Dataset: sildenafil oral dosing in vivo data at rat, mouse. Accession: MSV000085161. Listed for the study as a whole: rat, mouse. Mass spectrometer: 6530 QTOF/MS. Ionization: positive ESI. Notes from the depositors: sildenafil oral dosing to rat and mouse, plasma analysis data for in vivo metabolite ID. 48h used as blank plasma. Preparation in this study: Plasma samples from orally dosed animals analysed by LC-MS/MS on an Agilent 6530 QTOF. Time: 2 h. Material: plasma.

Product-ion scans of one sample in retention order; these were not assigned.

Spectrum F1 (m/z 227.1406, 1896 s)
strong (>30%): 100.9514 144.9615 105.0642 109.0684 100.1101 169.0518 110.9933 115.0518 123.0384
medium (5-30%): 100.9934 122.9351 103.0489 170.1053 154.0785 110.9638 107.0786 123.0780 120.0345 101.0443 117.0643 150.8243 105.0338 134.9454 120.0889 133.0623 108.9854 125.0628 130.0671

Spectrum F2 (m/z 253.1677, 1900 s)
strong (>30%): 144.9575 172.9583 105.0707 108.9823
medium (5-30%): 123.0801 119.0804 129.0669 119.0091 137.0893 145.1006 105.0311 121.1002 111.0434 116.9925 128.0597 107.0805 144.0987 111.0768 155.0545 150.0800 209.1076 109.0644 133.0948 109.0951 133.9031 173.0133 178.0774 121.0638

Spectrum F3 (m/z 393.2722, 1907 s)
strong (>30%): 123.0566
medium (5-30%): 124.0567 106.0286 123.1555 121.0659
weak (<5%): 126.9874 255.8578

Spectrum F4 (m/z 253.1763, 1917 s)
strong (>30%): 172.9535 144.9577 105.0711 133.0999
medium (5-30%): 116.9947 122.1028 123.0786 120.9617 119.0460 105.0351 145.0056 129.0679 107.0826 111.0530 134.9030 139.0730 126.0647 128.0573 121.0754 131.0770 137.0910 161.0921 118.9911 119.0768 132.9133 142.0697 133.1404 102.9399

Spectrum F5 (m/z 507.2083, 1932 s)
strong (>30%): 111.0410 254.1978 139.1116 425.1783 237.1654 402.1893 159.1180 161.1301 223.8492 135.0775 105.0693 139.0356 213.1526 124.9956 184.0771 409.1919 395.1617 391.1661 321.1429 233.1264 327.1228 282.0714 111.0771 357.8009 335.0955 347.1253 160.1235 104.0180

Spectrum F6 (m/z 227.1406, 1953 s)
strong (>30%): 144.9608 103.0551 105.0716 108.9836 109.0629
medium (5-30%): 109.0955 107.0828 130.0739 100.9603 116.9896 182.0962 140.9563 172.1053 119.0808 148.0727 108.0501 124.0890 121.0966 135.0737 102.9502 123.0756 186.1196 158.0707 197.0270 148.1089 188.1470 172.9596 100.1168

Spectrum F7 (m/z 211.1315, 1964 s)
strong (>30%): 140.0487 120.9475 117.0651 138.9639 123.0778 120.9793 175.9940 122.0690 121.0550 131.0730 124.0781 105.9473 108.0590 109.0642 195.0328 153.0699
medium (5-30%): 121.0238 105.0622 109.1104 141.0739 105.9659 194.9431 119.0867 143.0865 131.9318 115.0573 105.0846 108.1103

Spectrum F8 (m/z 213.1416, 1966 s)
strong (>30%): 105.0693 174.1192 152.0705 123.0776 197.0319 100.9311 130.0669 109.0629 169.0568 101.0531 122.0423 115.0602
medium (5-30%): 100.0191 157.1236 103.0480 100.9578 113.0692 199.0545 131.9386 172.0306 121.0319 134.9213 131.9779 101.0803 113.0007 118.9897 171.0221 130.0983

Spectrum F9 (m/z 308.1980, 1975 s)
strong (>30%): 123.0797 196.1346 197.1343 109.0586 145.0967 105.0689 178.0647 119.0800
medium (5-30%): 163.1167 128.9368 176.0770 109.0958 110.0556 157.1062 149.1144 248.1573 165.1213 194.1161 152.1115 123.1315 137.0924 112.9704 157.0532 111.0778 107.0453 190.9021 101.0566 135.0802

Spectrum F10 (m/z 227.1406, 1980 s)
strong (>30%): 100.9527 100.9301 105.0705 123.0794 108.9825 144.9592
medium (5-30%): 122.0773 108.0801 122.9724 100.9844 140.8990 128.0534 107.0931 111.0378 155.0784 152.8982 145.0127 128.0781 119.0932 170.8558 182.0749 102.8846 124.0214 120.0914 128.9226 145.0641 172.9699 122.1337

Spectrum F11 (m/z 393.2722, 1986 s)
strong (>30%): 123.0597 167.0819 169.0928
medium (5-30%): 182.1550 136.0748 262.9395 123.1488 288.9370 207.9819 214.9666 160.9265 167.1656 279.8345 205.0212 193.9285 267.9534 324.2545 358.1328 209.0654 146.8417 106.0269 305.1401 275.9115 113.9930 303.8441 262.2715 331.9684

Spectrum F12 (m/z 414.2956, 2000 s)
strong (>30%): 109.0978 123.0764 147.1113 119.0811 133.1035
medium (5-30%): 201.1073 123.0350 215.1794 143.0810 245.1134 121.0630 147.0769 189.1463 156.0821 226.1563 214.1610 339.2538 129.0677 141.1035 183.1130 298.0982 157.0990 203.1192 131.0930 148.0830 109.0602 105.0695 177.0956

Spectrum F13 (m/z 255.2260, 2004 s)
strong (>30%): 144.9612 172.9543
medium (5-30%): 146.9572 174.9529 119.0836 105.0705 145.9633 129.0715 121.1005 107.0846 109.1020 108.9823 123.0783 173.9614 111.0477
weak (<5%): 109.0643

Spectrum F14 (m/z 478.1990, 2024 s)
strong (>30%): 104.1069 124.9993 184.0727
medium (5-30%): 297.1221 166.0634 181.0258 304.1187 269.1284 298.1328 240.0965 374.1615
weak (<5%): 175.0867 332.1688 237.1073 125.0870 390.1792 317.1548

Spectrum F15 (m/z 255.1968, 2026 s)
strong (>30%): 144.9606 172.9550
medium (5-30%): 174.9525 146.9561 119.0878 105.0696 107.0875 108.9854 109.1037 121.1007 137.0943 123.0811 145.9670 173.9563 145.1029
weak (<5%): 120.0882 123.1148

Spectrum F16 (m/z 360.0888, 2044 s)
strong (>30%): 172.9556 174.9525
medium (5-30%): 125.1072 144.9606 146.9578 173.9586 126.0966
weak (<5%): 175.9562

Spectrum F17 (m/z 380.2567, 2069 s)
strong (>30%): 264.2695 262.2513 107.0848
medium (5-30%): 109.0945 265.2705 110.0975 121.1001 263.2589 108.0837 135.1156 105.0719 145.0988 133.0960 123.0911
weak (<5%): 135.0757 111.0976 120.0808 199.1404 122.1034

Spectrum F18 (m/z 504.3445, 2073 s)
strong (>30%): 104.1063
medium (5-30%): 445.2668 146.9824 105.1093 125.0023 184.0716 107.0848 446.2677

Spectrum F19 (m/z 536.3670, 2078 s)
strong (>30%): 184.0729 104.1072
medium (5-30%): 124.9992 185.0752 105.1077 166.0631
weak (<5%): 281.0534 184.1808

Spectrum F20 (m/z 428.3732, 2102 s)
strong (>30%): 311.2949 144.1012
medium (5-30%): 312.2959 109.1015 129.0807
weak (<5%): 145.1053

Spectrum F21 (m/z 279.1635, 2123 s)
strong (>30%): 149.0233 121.0284
medium (5-30%): 150.0260

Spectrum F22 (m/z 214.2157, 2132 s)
strong (>30%): 167.9704 166.9859 118.0323 127.0574 129.0633 109.0037 131.0788 128.0635 116.0511 105.0663 119.0900
medium (5-30%): 167.0213 168.0752 115.0473 189.0232 194.9420 126.9889 130.8422 129.1207 103.0473 136.1598 167.0784

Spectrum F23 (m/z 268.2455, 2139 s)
strong (>30%): 109.0646 113.0746 111.0791 119.0819 119.0510 169.0895 105.0706 122.0969 121.0602 220.1332 171.0763 171.1106 109.1069 190.9970 198.1501 151.1950 135.9103 213.8150 112.9067 104.0959
medium (5-30%): 107.0751 216.8495 151.8274 135.1660

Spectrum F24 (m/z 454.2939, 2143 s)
strong (>30%): 313.2776 282.2765 143.0832 159.1209 121.1005 139.1022 135.1181 133.1022 111.0796 109.0966 151.1029 298.3394 198.1411 283.2757 219.1726
medium (5-30%): 314.2570 119.0911 172.0753 226.2177 239.1351 120.1103 107.0832 239.2466 101.0514 350.1983 111.0439 198.1751 201.1812

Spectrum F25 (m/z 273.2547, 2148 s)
strong (>30%): 225.1254 131.0876 157.1034 197.1366 213.1246 212.1531 183.1107 144.0883 169.0976 211.1241 145.0967 213.1634 182.1081 142.0844 199.1434 117.0676 104.0954 212.2054 105.1164 186.1235
medium (5-30%): 198.1074 211.0979 145.0580 162.1295 185.0897 171.0720 184.1135 129.0939

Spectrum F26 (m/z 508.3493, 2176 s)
strong (>30%): 184.0732 104.1069
medium (5-30%): 124.9999 166.0614 105.1096
weak (<5%): 185.0771

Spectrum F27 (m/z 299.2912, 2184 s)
strong (>30%): 105.0670 133.0980 107.0811 183.1176 139.1101 121.0980 141.0685 109.0974 121.0623 103.0723 136.9357 118.0643 111.0723 124.9957 135.1102 252.9819 119.0919 202.1266 172.9689 240.1963
medium (5-30%): 105.0861 145.1132 116.0351 164.1157 133.1335 200.1257 199.1104 103.9572

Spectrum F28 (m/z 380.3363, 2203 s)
strong (>30%): 123.0799 109.1027 107.0864 157.1023 107.0452 130.0578 111.0052 113.0604 133.0244 131.0811 107.1113 157.9852 161.1256 169.0800 122.9728 137.1256 119.0831 105.0718 159.0739 110.0981 166.0448 291.2029 121.0613 113.0847 208.8814
medium (5-30%): 127.0002 151.0560 164.8723

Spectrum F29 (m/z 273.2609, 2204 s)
strong (>30%): 210.0966 107.0838 121.1052 134.0948 109.0995 172.9437 133.0631 141.0607 108.0432 240.1402 122.0592 225.1333 145.1047 171.1193 129.0682 128.0658 158.0695 158.0996 195.0850 103.9242 123.0785 122.0796 147.1150 211.1079 161.1090 107.1139
medium (5-30%): 172.0904 109.0721

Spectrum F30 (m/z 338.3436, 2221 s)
strong (>30%): 107.0851 109.0997 144.9702 153.0892 105.0722 123.1075 136.9814 121.1036 184.0757 135.1098 124.9969 162.9440
medium (5-30%): 104.1113 100.0725 111.1274 178.1213 111.0819 112.1213 110.0585 207.9987 281.1494 135.1310 138.9961 139.8565 163.1371 145.9402 318.7449 192.9592

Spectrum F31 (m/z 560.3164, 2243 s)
strong (>30%): 104.1070
medium (5-30%): 102.9834 184.0765 120.9946 105.1099 282.2689
weak (<5%): 321.2031 281.2903 125.0917

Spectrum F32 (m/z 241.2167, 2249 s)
strong (>30%): 101.9447 107.0862 143.0785 105.0680 119.0842 124.0772
medium (5-30%): 107.1152 112.9226 161.0567 116.0580 195.1556 151.1970 139.0632 179.0855 108.0893 184.9173 112.0476 102.0337 155.1218 104.1024 105.0995 220.7730 213.1564 116.1475 204.0634 124.1023 225.0874 128.0449

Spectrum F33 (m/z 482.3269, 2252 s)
strong (>30%): 104.1077 184.0727 124.9982
medium (5-30%): 341.2981 310.3046 166.0600 186.9493 184.1358 280.1783 109.1040 111.1211 176.9661 206.0166 229.1621 296.0448 327.1375 270.2740 319.1889 342.3045 193.0795 140.0394 133.0863 136.0401 322.1742 147.1163 129.0517 167.0901 175.0814

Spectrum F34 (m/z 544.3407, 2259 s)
strong (>30%): 104.1070 184.0727 146.9810
medium (5-30%): 485.2612 339.2852 124.9998 487.2747 486.2642 105.1048
weak (<5%): 341.2987

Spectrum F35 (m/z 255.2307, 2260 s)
strong (>30%): 144.9593 123.0816 120.9516 138.9610 111.0421 119.0819 123.1151
medium (5-30%): 174.9452 121.1072 105.0760 111.0713 116.9978 135.0373 146.9527 145.0006 110.1054 178.0659 172.9518 131.0837 212.2219 111.9822 100.1064 173.0905 142.0713 124.1235 201.1189 118.9187 149.9251

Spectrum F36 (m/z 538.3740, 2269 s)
strong (>30%): 184.0739 104.1070 405.1960 246.0486
medium (5-30%): 222.9951 417.1984 406.2020 125.0001 464.2723 185.0756 166.0585 224.9945
weak (<5%): 418.2042 186.9769 178.9679 405.3271

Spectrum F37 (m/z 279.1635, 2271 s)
strong (>30%): 149.0223 121.0285 150.0308 152.8999 149.0591 117.0685
medium (5-30%): 151.0762 112.9937 121.0980 136.9294 131.0871 162.9443 206.0519 143.0809 130.0299 118.9210 105.0907 204.0019 119.0804 102.9950 104.1137 168.9935 111.0429 105.0687 123.0883 208.0248 146.0183 110.0617

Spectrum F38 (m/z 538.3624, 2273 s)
strong (>30%): 184.0723 104.1064 405.1968
medium (5-30%): 246.0457 124.9995 222.9946 417.2058 105.1112 464.2824 465.2592 406.2133 418.2025 148.9545 345.1720
weak (<5%): 284.0545 184.1879 178.9839

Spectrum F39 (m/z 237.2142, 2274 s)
strong (>30%): 108.9735 116.9899 123.0816 105.0682 154.9004 103.9467 101.9677 145.0011 117.0708 199.1243 106.9930 145.0864 130.0592 133.0683 115.0554 119.0795 122.0941 152.8955 130.9916 122.9688 109.0626 118.0727 203.8453 183.1049 195.0705 107.0931 214.8336
medium (5-30%): 119.9184

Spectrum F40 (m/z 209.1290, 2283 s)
strong (>30%): 108.0747 103.0137 107.9270 131.9013 120.0771 104.9997 157.8605 109.0608 105.0278 123.0722 165.0949 103.9999 148.0791 132.8944 130.9972 193.0279 118.9791 124.0765 134.9102 134.8819 115.0509 120.0971 115.0215 103.9522 120.0463 111.0752 139.9922
medium (5-30%): 124.1011

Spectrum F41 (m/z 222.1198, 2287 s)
strong (>30%): 103.0524 107.0514 102.9925 100.9408 119.0538 120.0577
medium (5-30%): 151.0518 146.0931 108.0740 121.0772 118.0388 130.0187 135.0405 104.9964 120.0878 115.0399 117.0592 101.0082 130.8870 121.1037 107.1106 106.9623 118.9120 139.0591 122.0868 117.0037 103.1222 104.0109

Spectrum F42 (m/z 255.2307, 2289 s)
strong (>30%): 144.9569 120.9495 105.0738 154.9129 135.0799 179.0770 138.9668 147.0438 108.9851 121.0914 227.1451 174.9545
medium (5-30%): 110.0585 113.9615 131.0799 133.0889 110.9525 172.9492 157.0989 121.0478 152.9013 115.0492 111.0767 101.9553 180.8592 117.0509 140.9208 133.0594

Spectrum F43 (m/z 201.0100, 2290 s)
strong (>30%): 104.9011 114.9580 119.0435 146.0855 103.0526 100.9487 120.0450
medium (5-30%): 145.0802 105.0720 176.2181 106.9433 158.0426 115.0628 119.0759 103.0808 100.9914 120.9543 106.0498 112.9736 122.9440 105.0339 144.0826 141.9920 132.8728 154.0099

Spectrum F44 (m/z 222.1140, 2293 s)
strong (>30%): 103.0532 107.0505 119.0492
medium (5-30%): 116.9789 120.0544 120.0806 118.0439 100.9372 160.1069 102.9978 106.9698 146.1059 129.0624 121.0768 150.9282 121.1056 102.0429 133.0577 108.0487 122.9418 177.0575 166.0616 140.0434 100.9965 145.0832 107.9661 107.0022 101.9683

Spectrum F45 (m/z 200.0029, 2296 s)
strong (>30%): 100.9339 157.0898 102.0319 146.0160 103.0521 122.9373 107.0563 117.0565 132.9653 120.9467 108.9467 156.0427
medium (5-30%): 103.0853 116.9847 113.9615 184.0598 121.9620 125.8704 171.0928 107.0853 114.9436 113.0309 101.0004 116.8896 115.0643 108.9827 121.1080 145.0534

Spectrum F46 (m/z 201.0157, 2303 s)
strong (>30%): 132.0880 100.9318 107.0419 101.0149 120.9552 100.9502 102.9988 170.0508 102.9407 143.0831 174.1432 102.9709
medium (5-30%): 103.0167 121.0223 108.0417 193.1494 153.0873 100.9870 195.9615 134.8931 104.9316 130.1228 172.0258 155.0278 164.1669

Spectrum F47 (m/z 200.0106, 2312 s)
strong (>30%): 122.9393 114.9740 114.9436 128.0617 109.0194
medium (5-30%): 113.9547 132.8998 120.9543 116.0469 157.0867 107.9311 107.0185 121.0871 152.0633 154.1727 115.0115 108.9630 118.9211 130.0646 107.0562 170.9862 126.1059 112.9796 113.9902 152.1114 162.1999 118.9590 115.0812

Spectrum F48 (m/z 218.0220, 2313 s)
strong (>30%): 115.0528 100.9322 118.9150 100.9518 141.0738 118.0793 103.0368 113.9618 107.0470 114.9536 105.0306 151.0517 128.9352 114.0328
medium (5-30%): 122.9331 171.9341 123.0815 112.9666 135.9136 128.9592 135.9393 141.1471 115.1064 102.0423 184.1099 179.0667 126.9767 126.9970

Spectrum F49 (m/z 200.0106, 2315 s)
strong (>30%): 100.9311 120.9511 108.0426 128.0593 108.0626
medium (5-30%): 116.9835 117.0675 100.9808 122.9133 119.0903 107.0449 145.0701 105.0383 163.1925 109.9537 133.8599 101.9028

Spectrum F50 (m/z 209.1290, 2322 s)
strong (>30%): 102.9977 118.9211 116.9823 117.0055 104.9958 135.0854 104.9549 167.9756 105.0312
medium (5-30%): 121.0650 131.9977 166.0524 123.0756 151.1155 103.0836 141.9776 134.8878 128.8839 150.9488 139.0988 120.9144 189.1055 166.0846 165.1071 143.0730 202.9039 120.9562

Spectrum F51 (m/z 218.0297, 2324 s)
strong (>30%): 118.9166 119.0833 122.9427 103.0352 119.1037 100.9397 113.9595 113.0271 128.0578 107.0677 114.9813
medium (5-30%): 151.8614 132.0849 118.0656 108.9924 115.0509 127.8594 160.1115 151.8807 175.8696 111.8877 115.0077 112.9645 113.9805 108.9560 166.0641 174.8909 116.9992
